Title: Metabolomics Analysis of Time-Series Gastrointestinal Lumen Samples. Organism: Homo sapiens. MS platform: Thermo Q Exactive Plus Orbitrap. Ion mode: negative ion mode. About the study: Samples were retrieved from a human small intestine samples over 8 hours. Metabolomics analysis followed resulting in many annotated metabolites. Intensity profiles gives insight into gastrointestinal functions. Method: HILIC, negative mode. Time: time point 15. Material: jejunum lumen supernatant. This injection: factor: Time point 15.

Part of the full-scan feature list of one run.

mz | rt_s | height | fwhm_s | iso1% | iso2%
207.0285 | 120 | 1.7e5 | 4 | - | -
113.0227 | 120 | 1.3e5 | 3 | - | -
112.9839 | 120 | 4.1e5 | 3 | - | -
199.0597 | 121 | 4.4e5 | 5 | 12 | -
173.0440 | 121 | 4.1e5 | 8 | 9 | -
211.0179 | 121 | 3.6e5 | 8 | - | -
134.8929 | 121 | 2.0e5 | 7 | - | -
84.0075 | 121 | 1.9e5 | 11 | - | -
155.0697 | 122 | 1.3e5 | 4 | - | -
209.0666 | 122 | 5.8e5 | 3 | 9 | -
144.9218 | 122 | 5.5e5 | 2 | - | -
103.0384 | 122 | 3.9e5 | 4 | - | -
180.0321 | 122 | 2.3e5 | 5 | - | -
237.0756 | 122 | 2.1e5 | 16 | - | -
187.0597 | 122 | 2.0e5 | 6 | - | -
272.0224 | 122 | 1.1e5 | 5 | - | -
185.0552 | 122 | 7.3e4 | 3 | - | -
138.0180 | 122 | 9.4e4 | 44 | - | -
65.0129 | 123 | 2.4e5 | 8 | - | -
303.1338 | 123 | 7.5e4 | 5 | 22 | -
144.9218 | 124 | 5.5e5 | 3 | - | -
171.0647 | 124 | 3.3e5 | 4 | 9 | -
286.0379 | 124 | 3.8e5 | 5 | 11 | 5
271.1653 | 124 | 4.5e5 | 5 | - | -
134.8930 | 124 | 2.0e5 | 8 | - | -
261.1365 | 124 | 1.5e5 | 4 | 13 | 33
210.0242 | 124 | 8.2e4 | 8 | - | -
116.9268 | 125 | 3.1e5 | 13 | - | -
112.9839 | 125 | 4.0e5 | 2 | - | -
184.0600 | 125 | 9.8e4 | 5 | - | -
221.9015 | 125 | 8.4e4 | 21 | - | -
101.9321 | 125 | 2.6e5 | 27 | 7 | -
225.0253 | 125 | 1.6e5 | 30 | 10 | -
169.0855 | 125 | 7.9e4 | 4 | - | -
110.9741 | 126 | 1.7e5 | 1 | - | -
195.0648 | 126 | 8.5e4 | 11 | 14 | -
65.0129 | 127 | 2.4e5 | 7 | - | -
144.9218 | 128 | 5.3e5 | 2 | - | -
211.0459 | 128 | 2.5e5 | 5 | - | -
158.0806 | 128 | 2.0e5 | 4 | 9 | -
171.0106 | 128 | 2.7e5 | 6 | 9 | 5
110.9741 | 129 | 3.2e5 | 7 | - | -
172.0963 | 130 | 8.1e4 | 5 | - | -
117.0540 | 130 | 1.2e5 | 11 | - | -
144.9218 | 130 | 5.7e5 | 3 | - | -
270.0068 | 130 | 1.2e5 | 5 | 14 | -
171.8300 | 130 | 1.0e5 | 21 | - | -
201.0754 | 131 | 1.3e5 | 5 | - | -
146.9643 | 131 | 3.5e5 | 1 | - | -
145.0490 | 131 | 3.0e5 | 1 | - | -
432.3102 | 132 | 2.9e5 | 6 | 26 | -
153.8669 | 133 | 1.1e5 | 45 | - | -
252.0085 | 133 | 8.8e4 | 7 | - | -
495.3059 | 133 | 2.4e5 | 4 | 31 | 6
503.0307 | 133 | 1.2e5 | 6 | 29 | -
515.3028 | 133 | 1.1e5 | 13 | - | -
379.1284 | 133 | 1.1e5 | 6 | - | -
293.1019 | 133 | 7.3e4 | 9 | 19 | -
65.0129 | 133 | 3.0e5 | 8 | - | -
113.0227 | 134 | 2.0e5 | 5 | - | -
442.1239 | 134 | 1.9e5 | 5 | 26 | -
183.0647 | 134 | 1.2e5 | 11 | 15 | -
129.0176 | 135 | 4.6e5 | 3 | - | -
248.9207 | 135 | 3.8e5 | 10 | - | -
275.0221 | 135 | 3.0e5 | 8 | - | -
116.9268 | 135 | 2.2e5 | 3 | - | -
161.9120 | 135 | 2.0e5 | 7 | - | -
241.0342 | 135 | 1.5e5 | 10 | 13 | -
223.8711 | 136 | 1.8e5 | 7 | - | -
227.0548 | 136 | 1.7e5 | 8 | - | -
225.0393 | 136 | 1.5e5 | 8 | 14 | -
398.0712 | 136 | 1.0e5 | 9 | 23 | -
241.8977 | 136 | 8.6e4 | 7 | - | -
245.8936 | 136 | 2.2e5 | 7 | - | -
63.9910 | 136 | 1.6e5 | 7 | - | -
115.9190 | 137 | 5.5e5 | 2 | - | -
101.9321 | 137 | 2.3e5 | 5 | - | -
180.0321 | 137 | 1.2e5 | 5 | - | -
240.9008 | 137 | 9.1e4 | 7 | - | -
180.0650 | 137 | 1.4e5 | 7 | - | -
221.8733 | 137 | 2.5e5 | 7 | - | -
258.0192 | 137 | 2.4e5 | 14 | - | -
248.8925 | 137 | 1.3e5 | 6 | - | -
243.8981 | 137 | 5.7e5 | 7 | - | -
303.0862 | 137 | 9.2e4 | 8 | - | -
159.8852 | 137 | 9.1e4 | 7 | - | -
168.0286 | 137 | 1.2e5 | 6 | - | -
62.9838 | 137 | 7.3e4 | 7 | - | -
242.0658 | 138 | 7.2e4 | 7 | - | -
134.8930 | 138 | 5.3e5 | 9 | - | -
227.9959 | 138 | 4.5e5 | 6 | 10 | -
129.0176 | 138 | 2.6e5 | 4 | - | -
136.8900 | 138 | 1.5e5 | 9 | - | -
144.9218 | 139 | 4.9e5 | 8 | - | -
273.0064 | 139 | 4.1e5 | 8 | - | -
211.0460 | 139 | 3.1e5 | 12 | 7 | -
197.0666 | 139 | 2.5e5 | 4 | 8 | -
61.9957 | 139 | 1.7e5 | 2 | - | -
288.0575 | 139 | 1.7e5 | 4 | 6 | -
226.0587 | 139 | 1.3e5 | 3 | - | -
213.0391 | 139 | 1.1e5 | 7 | - | -
61.9886 | 139 | 1.1e5 | 2 | - | -
196.8517 | 139 | 1.0e5 | 10 | - | -
215.0548 | 139 | 8.2e4 | 9 | - | -
461.0743 | 139 | 7.9e4 | 8 | 23 | -
132.8662 | 139 | 3.9e5 | 23 | - | -
194.8542 | 139 | 1.1e5 | 10 | - | -
65.0129 | 140 | 2.3e5 | 1 | - | -
144.0650 | 140 | 1.8e5 | 4 | 9 | -
161.0439 | 140 | 5.5e5 | 5 | 7 | -
144.9218 | 140 | 5.0e5 | 1 | - | -
447.0586 | 140 | 4.6e5 | 5 | 19 | 4
286.0379 | 140 | 1.8e5 | 6 | - | -
257.0655 | 140 | 9.0e4 | 9 | - | -
216.9799 | 141 | 1.1e5 | 5 | - | -
207.0497 | 141 | 1.8e5 | 5 | - | -
204.9798 | 142 | 3.7e5 | 13 | 7 | -
138.0544 | 142 | 9.8e4 | 5 | - | -
116.9268 | 142 | 2.7e5 | 7 | - | -
112.9839 | 143 | 3.8e5 | 11 | - | -
228.0085 | 143 | 1.8e5 | 5 | - | -
144.9218 | 143 | 5.3e5 | 3 | - | -
89.0228 | 143 | 4.6e5 | 5 | - | -
116.9268 | 143 | 3.1e5 | 2 | - | -
197.0805 | 143 | 7.5e4 | 8 | - | -
129.0177 | 144 | 2.1e5 | 23 | - | -
377.0686 | 144 | 1.6e5 | 6 | 21 | -
211.0180 | 144 | 9.8e4 | 4 | - | -
357.1045 | 144 | 8.0e4 | 4 | - | -
170.0443 | 144 | 7.4e4 | 4 | - | -
158.0443 | 144 | 1.1e5 | 8 | - | -
209.0209 | 145 | 2.8e5 | 5 | 9 | -
135.0435 | 145 | 2.2e5 | 15 | - | -
227.0548 | 145 | 2.7e5 | 4 | 12 | -
147.0282 | 145 | 9.1e4 | 4 | - | -
112.9839 | 146 | 3.9e5 | 5 | - | -
132.8662 | 146 | 3.8e5 | 8 | - | -
253.0706 | 146 | 2.6e5 | 24 | - | -
185.0441 | 147 | 2.9e5 | 5 | 9 | -
171.0106 | 147 | 1.5e5 | 5 | 10 | -
116.9192 | 147 | 1.2e5 | 52 | - | -
127.0384 | 147 | 9.6e4 | 5 | - | -
144.9218 | 147 | 5.7e5 | 1 | - | -
132.8662 | 148 | 3.8e5 | 3 | - | -
187.0597 | 148 | 1.9e5 | 5 | 10 | -
265.0707 | 148 | 1.5e5 | 15 | - | -
65.0129 | 149 | 2.8e5 | 10 | - | -
84.0075 | 149 | 1.7e5 | 18 | - | -
89.0228 | 150 | 3.6e5 | 11 | 4 | -
144.9218 | 150 | 5.3e5 | 3 | - | -
197.0208 | 150 | 4.1e5 | 4 | 7 | 32
131.0333 | 150 | 3.3e5 | 5 | 5 | -
169.8324 | 150 | 3.0e5 | 34 | - | -
266.0168 | 150 | 7.5e4 | 6 | - | -
65.0129 | 151 | 2.4e5 | 7 | - | -
171.8300 | 151 | 1.5e5 | 34 | - | -
187.0405 | 151 | 7.3e4 | 4 | - | -
166.0494 | 151 | 7.3e4 | 6 | - | -
301.0124 | 151 | 1.4e5 | 6 | 11 | -
144.9218 | 152 | 5.5e5 | 3 | - | -
202.1071 | 152 | 3.8e5 | 7 | 9 | -
432.3102 | 152 | 3.1e5 | 5 | 27 | -
144.0650 | 152 | 8.1e4 | 4 | - | -
168.0287 | 152 | 7.5e4 | 7 | - | -
108.0200 | 153 | 1.6e5 | 3 | - | -
251.0548 | 153 | 1.1e5 | 13 | - | -
167.0334 | 153 | 2.0e5 | 5 | - | -
287.0221 | 153 | 7.8e4 | 7 | - | -
379.1285 | 153 | 1.4e5 | 5 | - | -
129.0541 | 153 | 1.1e5 | 20 | - | -
123.0435 | 153 | 1.1e5 | 5 | - | -
108.0200 | 153 | 1.8e5 | 3 | 8 | -
239.0547 | 154 | 3.8e5 | 12 | 13 | -
273.0607 | 155 | 1.1e5 | 5 | 14 | -
206.0809 | 155 | 4.5e5 | 7 | 12 | -
111.0183 | 155 | 1.7e5 | 7 | - | -
205.0493 | 155 | 8.3e4 | 13 | - | -
158.0807 | 156 | 1.7e5 | 7 | - | -
132.8662 | 157 | 3.8e5 | 17 | - | -
116.9269 | 157 | 3.3e5 | 10 | - | -
184.0601 | 157 | 1.4e5 | 9 | - | -
232.9750 | 157 | 9.2e4 | 5 | - | -
173.0440 | 158 | 1.5e5 | 6 | 9 | -
181.0491 | 158 | 1.8e5 | 10 | - | -
471.2404 | 158 | 1.8e5 | 16 | - | -
217.0512 | 158 | 1.1e5 | 5 | - | -
111.0071 | 158 | 7.6e4 | 3 | - | -
89.0228 | 158 | 3.3e5 | 11 | - | -
116.9269 | 160 | 3.5e5 | 3 | - | -
258.9907 | 160 | 1.9e5 | 6 | - | -
84.0075 | 160 | 1.8e5 | 10 | - | -
187.0597 | 160 | 3.8e5 | 9 | - | -
65.0129 | 160 | 2.4e5 | 10 | - | -
169.0491 | 160 | 1.9e5 | 19 | - | -
225.0392 | 160 | 1.1e5 | 5 | 15 | -
116.9269 | 161 | 3.2e5 | 5 | - | -
228.0501 | 162 | 2.0e5 | 5 | 9 | -
246.9907 | 163 | 3.6e5 | 6 | 9 | 4
212.0780 | 164 | 7.1e4 | 2 | - | -
144.9218 | 164 | 5.5e5 | 8 | 2 | -
